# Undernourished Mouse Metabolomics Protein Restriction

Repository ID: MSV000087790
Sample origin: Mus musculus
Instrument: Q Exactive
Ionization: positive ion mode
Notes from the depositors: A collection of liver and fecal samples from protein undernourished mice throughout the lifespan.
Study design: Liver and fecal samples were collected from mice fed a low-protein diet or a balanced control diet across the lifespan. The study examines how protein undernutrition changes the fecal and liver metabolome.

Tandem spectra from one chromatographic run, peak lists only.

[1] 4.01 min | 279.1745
86.0975 ... 100, 69.0708 ... 10, 149.0252 ... 7, 120.0823 ... 6, 166.0883 ... 5, 279.1734 ... 5

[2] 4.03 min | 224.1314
224.1308 ... 100, 93.0710 ... 67, 165.0566 ... 40, 121.0662 ... 23, 79.0552 ... 21, 91.0554 ... 19, 58.0661 ... 15, 60.0817 ... 8, 119.0508 ... 8, 95.0501 ... 5

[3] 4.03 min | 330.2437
72.0817 ... 100, 171.1512 ... 32, 199.1467 ... 26, 86.0975 ... 8, 55.0551 ... 6

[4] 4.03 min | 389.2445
86.0975 ... 100, 173.1306 ... 50, 189.1257 ... 38, 201.1257 ... 22, 87.0565 ... 8, 60.0454 ... 8, 314.2105 ... 6, 167.0721 ... 4, 128.1085 ... 4

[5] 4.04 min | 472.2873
472.2858 ... 100, 72.0817 ... 71, 206.1199 ... 63, 137.0613 ... 48, 107.0505 ... 38, 236.1317 ... 36, 205.1357 ... 11, 149.0617 ... 8, 100.0770 ... 8, 70.0660 ... 7

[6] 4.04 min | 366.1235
137.0252 ... 100, 349.0954 ... 27, 123.0456 ... 20, 135.0456 ... 18, 149.0615 ... 16, 151.0407 ... 15, 134.0290 ... 14, 107.0505 ... 13, 164.0489 ... 11, 177.0563 ... 11

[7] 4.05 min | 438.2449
147.0459 ... 100, 204.1045 ... 46, 438.2438 ... 44, 292.2055 ... 26, 72.0817 ... 25, 119.0506 ... 18, 275.1784 ... 7, 91.0553 ... 7, 203.1206 ... 5, 274.1937 ... 5

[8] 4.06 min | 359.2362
86.0981 ... 100, 200.1432 ... 86, 228.1385 ... 37, 155.1210 ... 25, 141.1051 ... 17, 183.1168 ... 13, 69.0712 ... 11, 87.0569 ... 10, 98.0254 ... 7, 132.1043 ... 6

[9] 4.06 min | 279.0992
279.0986 ... 100, 149.0264 ... 79, 219.0610 ... 40, 201.0498 ... 29, 86.0981 ... 28, 97.0669 ... 10, 115.0777 ... 6, 108.0465 ... 4, 69.0712 ... 4, 225.1532 ... 4

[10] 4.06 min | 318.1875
86.0981 ... 100, 188.0745 ... 42, 205.1012 ... 35, 123.0465 ... 19, 318.1877 ... 18, 146.0629 ... 17, 69.0712 ... 13, 124.0498 ... 12

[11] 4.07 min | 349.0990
137.0268 ... 100, 123.0470 ... 28, 135.0475 ... 20, 149.0632 ... 17, 107.0518 ... 17, 151.0424 ... 15, 153.0584 ... 14, 164.0505 ... 10, 181.0538 ... 9, 133.0317 ... 9

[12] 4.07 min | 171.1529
171.1533 ... 100, 72.0462 ... 89, 89.0731 ... 78, 148.9805 ... 33, 83.0875 ... 31, 55.0558 ... 21, 89.9420 ... 21, 130.9696 ... 16, 111.0833 ... 13, 107.9531 ... 10

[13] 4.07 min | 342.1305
225.1174 ... 100, 307.0916 ... 90, 109.0311 ... 30, 227.1337 ... 29, 209.1221 ... 28, 189.0955 ... 22, 70.0669 ... 21, 207.1062 ... 20, 161.0999 ... 19, 107.0517 ... 15

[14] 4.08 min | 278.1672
115.0787 ... 100, 97.0675 ... 97, 125.0628 ... 25, 69.0718 ... 18, 101.0625 ... 16, 55.0560 ... 16, 57.0353 ... 13, 109.0679 ... 10, 79.0565 ... 10, 123.0841 ... 9

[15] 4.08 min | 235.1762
86.0988 ... 100, 107.0885 ... 15, 119.0889 ... 11, 235.1759 ... 11, 135.1207 ... 8, 93.0725 ... 8, 133.1049 ... 8, 121.1046 ... 7, 95.0881 ... 7, 175.1535 ... 6

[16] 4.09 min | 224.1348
224.1344 ... 100, 93.0725 ... 65, 165.0594 ... 35, 79.0564 ... 22, 121.0683 ... 20, 91.0569 ... 19, 58.0670 ... 15, 60.0826 ... 9, 119.0525 ... 7, 95.0883 ... 4

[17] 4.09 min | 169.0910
109.0679 ... 100, 111.0472 ... 69, 123.0840 ... 58, 81.0722 ... 46, 127.0789 ... 38, 169.0910 ... 34, 69.0355 ... 24, 151.0796 ... 12, 99.0832 ... 11, 85.0672 ... 9

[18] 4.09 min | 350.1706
123.0476 ... 100, 205.0915 ... 53, 175.0804 ... 30, 139.0429 ... 28, 149.0639 ... 20, 297.1194 ... 20, 157.0691 ... 19, 161.0649 ... 16, 129.0736 ... 15, 137.0635 ... 13

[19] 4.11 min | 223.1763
95.0882 ... 100, 81.0723 ... 61, 107.0887 ... 41, 109.1046 ... 33, 149.0277 ... 33, 223.1756 ... 31, 163.1531 ... 26, 67.0562 ... 19, 93.0725 ... 17, 123.1202 ... 15

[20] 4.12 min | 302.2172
86.0990 ... 100, 143.1222 ... 90, 171.1178 ... 29, 132.1059 ... 14, 75.0576 ... 12, 69.0719 ... 5

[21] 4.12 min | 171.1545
171.1542 ... 100, 72.0465 ... 95, 89.0735 ... 94, 83.0880 ... 34, 148.9813 ... 33, 55.0561 ... 29, 89.9426 ... 18, 111.0834 ... 17, 130.9709 ... 17, 125.0998 ... 13

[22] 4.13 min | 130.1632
130.1629 ... 100, 88.1147 ... 45, 87.0066 ... 20, 74.0258 ... 13, 74.0986 ... 12, 57.0718 ... 8, 89.9425 ... 5, 113.9673 ... 4, 71.9314 ... 4, 84.0831 ... 4

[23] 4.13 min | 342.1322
225.1187 ... 100, 307.0940 ... 93, 209.1235 ... 29, 109.0317 ... 29, 227.1343 ... 23, 207.1077 ... 22, 161.1006 ... 20, 189.0964 ... 20, 191.1123 ... 14, 70.0672 ... 14

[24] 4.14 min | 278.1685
97.0676 ... 100, 115.0788 ... 91, 125.0635 ... 24, 69.0721 ... 17, 101.0628 ... 15, 57.0354 ... 15, 143.0746 ... 12, 55.0561 ... 11, 123.0841 ... 10, 79.0565 ... 9

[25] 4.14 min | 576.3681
110.0745 ... 100, 70.0672 ... 80, 223.1615 ... 36, 251.1575 ... 36, 326.2177 ... 35, 183.1548 ... 33, 178.1391 ... 29, 211.1496 ... 27, 576.3622 ... 23, 116.0740 ... 20

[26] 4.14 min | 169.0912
109.0681 ... 100, 81.0723 ... 52, 123.0841 ... 43, 111.0474 ... 39, 169.0912 ... 18, 127.0792 ... 17, 79.0566 ... 13, 69.0355 ... 12, 151.0799 ... 7, 99.0832 ... 6

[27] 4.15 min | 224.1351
224.1346 ... 100, 93.0727 ... 64, 165.0596 ... 35, 121.0685 ... 20, 79.0565 ... 19, 91.0569 ... 16, 58.0671 ... 11, 60.0829 ... 8, 113.9671 ... 5, 119.0527 ... 5

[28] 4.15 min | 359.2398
86.0990 ... 100, 200.1454 ... 81, 228.1409 ... 34, 155.1227 ... 20, 183.1182 ... 17, 141.1065 ... 16, 138.0952 ... 12, 87.0580 ... 10, 98.0266 ... 9, 132.1062 ... 7

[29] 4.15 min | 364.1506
311.1007 ... 100, 152.0612 ... 89, 72.0829 ... 64, 189.0600 ... 35, 123.0476 ... 32, 283.1049 ... 31, 329.1105 ... 29, 258.1060 ... 27, 199.1501 ... 20, 171.1541 ... 18

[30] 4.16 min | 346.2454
187.1496 ... 100, 86.0989 ... 60, 215.1453 ... 41, 74.0622 ... 25, 101.0738 ... 17, 142.1270 ... 9, 143.1224 ... 8, 56.0513 ... 8, 84.0468 ... 7, 58.0669 ... 5

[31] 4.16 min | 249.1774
213.1547 ... 100, 195.1439 ... 99, 81.0723 ... 80, 67.0564 ... 49, 93.0726 ... 48, 167.1479 ... 43, 83.0517 ... 42, 97.0678 ... 40, 79.0565 ... 35, 95.0882 ... 34

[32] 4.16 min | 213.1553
109.0681 ... 100, 107.0888 ... 60, 93.0726 ... 42, 213.1530 ... 42, 81.0724 ... 41, 67.0563 ... 36, 195.1432 ... 36, 55.0562 ... 34, 97.0677 ... 34, 153.0954 ... 25

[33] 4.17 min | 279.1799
149.0278 ... 100, 120.0844 ... 72, 86.0989 ... 72, 219.0633 ... 53, 201.0522 ... 37, 173.0563 ... 11, 279.1780 ... 10, 115.0787 ... 8, 97.0677 ... 8, 116.0818 ... 7

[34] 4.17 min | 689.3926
72.0829 ... 100, 86.0989 ... 74, 215.1455 ... 66, 102.0579 ... 36, 84.0468 ... 29, 243.1409 ... 23, 229.1249 ... 20, 132.1058 ... 18, 219.1400 ... 14, 197.1338 ... 13

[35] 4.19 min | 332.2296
173.1336 ... 100, 86.0990 ... 75, 201.1294 ... 41, 87.0578 ... 19, 259.1987 ... 17, 149.0642 ... 15, 60.0464 ... 15, 121.1049 ... 15, 150.0679 ... 12, 203.1336 ... 10

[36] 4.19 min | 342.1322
307.0936 ... 100, 70.0673 ... 95, 225.1185 ... 93, 109.0316 ... 41, 209.1238 ... 36, 229.1614 ... 32, 227.1343 ... 32, 207.1074 ... 26, 189.0962 ... 25, 161.1010 ... 21

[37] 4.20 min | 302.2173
86.0989 ... 100, 143.1222 ... 70, 171.1178 ... 28, 132.1058 ... 13

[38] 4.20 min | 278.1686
97.0677 ... 100, 115.0788 ... 98, 125.0634 ... 22, 69.0720 ... 22, 57.0354 ... 21, 243.1294 ... 19, 55.0562 ... 14, 101.0630 ... 13, 143.0747 ... 10, 109.0680 ... 9

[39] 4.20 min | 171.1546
171.1543 ... 100, 72.0466 ... 90, 89.0736 ... 86, 111.0838 ... 53, 83.0880 ... 48, 55.0561 ... 36, 148.9816 ... 32, 125.0999 ... 31, 89.9425 ... 20, 130.9702 ... 19

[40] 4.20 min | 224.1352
224.1347 ... 100, 93.0727 ... 77, 165.0595 ... 36, 79.0566 ... 25, 121.0685 ... 22, 91.0568 ... 18, 58.0671 ... 13, 60.0827 ... 9, 119.0524 ... 7, 95.0520 ... 5

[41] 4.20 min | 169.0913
109.0681 ... 100, 81.0723 ... 51, 123.0842 ... 45, 111.0473 ... 27, 169.0913 ... 15, 79.0566 ... 11, 127.0791 ... 7, 69.0357 ... 6, 95.0883 ... 4, 141.0589 ... 4

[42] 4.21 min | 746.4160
86.0990 ... 100, 72.0829 ... 22, 187.0771 ... 17, 102.0580 ... 14, 300.1639 ... 13, 159.0812 ... 12, 141.0700 ... 9, 84.0468 ... 9, 399.2367 ... 7, 69.0721 ... 5

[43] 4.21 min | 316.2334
86.0990 ... 100, 157.1382 ... 51, 185.1340 ... 28, 123.1203 ... 6, 81.0721 ... 5, 132.1058 ... 5, 245.1936 ... 4

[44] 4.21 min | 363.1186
165.0598 ... 100, 137.0276 ... 50, 55.0198 ... 40, 182.0625 ... 29, 164.0517 ... 24, 147.0485 ... 22, 255.0725 ... 22, 345.1059 ... 21, 136.0555 ... 15, 297.0850 ... 15

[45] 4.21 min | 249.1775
195.1437 ... 100, 213.1550 ... 84, 81.0723 ... 72, 67.0562 ... 45, 93.0727 ... 44, 97.0675 ... 39, 83.0517 ... 39, 167.1479 ... 37, 107.0889 ... 32, 95.0886 ... 30

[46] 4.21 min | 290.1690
169.0910 ... 100, 109.0683 ... 37, 227.1346 ... 36, 127.0792 ... 34, 273.1408 ... 32, 121.1053 ... 27, 139.1156 ... 25, 101.0625 ... 23, 111.0474 ... 23, 290.1687 ... 20

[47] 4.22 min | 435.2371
186.1292 ... 100, 72.0829 ... 93, 214.1251 ... 86, 116.0741 ... 75, 107.0522 ... 58, 141.1064 ... 35, 70.0673 ... 32, 87.0577 ... 30, 127.0901 ... 27, 169.1022 ... 25

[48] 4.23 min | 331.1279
149.0641 ... 100, 123.0478 ... 38, 313.1161 ... 16, 295.1050 ... 14, 161.0645 ... 14, 175.0804 ... 13, 165.0597 ... 12, 139.0431 ... 10, 121.0685 ... 9, 81.0723 ... 8

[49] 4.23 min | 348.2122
149.0642 ... 100, 169.0910 ... 69, 109.0681 ... 54, 242.1316 ... 43, 313.1157 ... 43, 166.0777 ... 38, 123.0476 ... 31, 331.1261 ... 30, 81.0722 ... 20, 123.0842 ... 18

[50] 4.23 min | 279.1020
279.1013 ... 100, 149.0278 ... 84, 219.0632 ... 36, 201.0519 ... 26, 115.0788 ... 15, 97.0678 ... 13, 116.0823 ... 6, 98.0708 ... 6, 136.0797 ... 5, 125.0632 ... 5

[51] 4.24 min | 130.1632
130.1630 ... 100, 88.1147 ... 47, 74.0259 ... 15, 87.0066 ... 13, 74.0986 ... 10, 57.0718 ... 9, 78.0011 ... 5, 84.0832 ... 4, 84.0468 ... 4, 71.9315 ... 3

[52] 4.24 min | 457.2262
153.0704 ... 100, 229.0708 ... 67, 61.0126 ... 33, 124.0432 ... 15, 326.1267 ... 13, 201.0754 ... 12, 163.0441 ... 11, 70.0672 ... 10, 125.0747 ... 7, 82.0311 ... 5

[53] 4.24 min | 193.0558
193.0554 ... 100, 133.0324 ... 34, 178.0314 ... 20, 137.0639 ... 9, 122.0403 ... 4, 165.0597 ... 3, 105.0732 ... 2, 150.0358 ... 2, 149.0646 ... 2, 161.0642 ... 1

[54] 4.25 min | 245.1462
72.0829 ... 100, 245.1452 ... 99, 121.1046 ... 80, 93.0727 ... 38, 86.0990 ... 36, 146.1217 ... 34, 79.0564 ... 25, 227.1338 ... 23, 81.0722 ... 23, 163.1161 ... 22

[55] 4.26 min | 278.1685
97.0677 ... 100, 115.0788 ... 94, 125.0635 ... 28, 189.1173 ... 22, 69.0720 ... 19, 55.0561 ... 18, 143.0743 ... 16, 101.0625 ... 16, 79.0564 ... 14, 123.0840 ... 13

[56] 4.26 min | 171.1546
171.1542 ... 100, 72.0466 ... 89, 89.0736 ... 88, 111.0839 ... 67, 83.0880 ... 49, 125.0998 ... 45, 55.0561 ... 44, 148.9813 ... 34, 130.9704 ... 21, 93.0725 ... 21

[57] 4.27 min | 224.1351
224.1346 ... 100, 93.0726 ... 65, 165.0595 ... 34, 79.0565 ... 24, 121.0685 ... 24, 91.0569 ... 16, 58.0670 ... 14, 60.0828 ... 8, 119.0527 ... 8, 159.9740 ... 4

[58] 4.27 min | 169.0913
109.0680 ... 100, 81.0723 ... 60, 123.0841 ... 42, 111.0472 ... 29, 79.0565 ... 11, 169.0912 ... 11, 127.0792 ... 10, 69.0356 ... 5, 151.0796 ... 4, 95.0885 ... 4

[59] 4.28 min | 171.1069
72.0465 ... 100, 89.0736 ... 92, 111.0838 ... 66, 83.0880 ... 62, 125.0999 ... 42, 55.0562 ... 42, 69.0720 ... 21, 93.0725 ... 20, 107.0885 ... 19, 148.9814 ... 13

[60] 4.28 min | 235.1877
86.0989 ... 100, 235.1874 ... 22, 217.1037 ... 18, 191.0872 ... 17, 147.0960 ... 10, 189.1082 ... 5
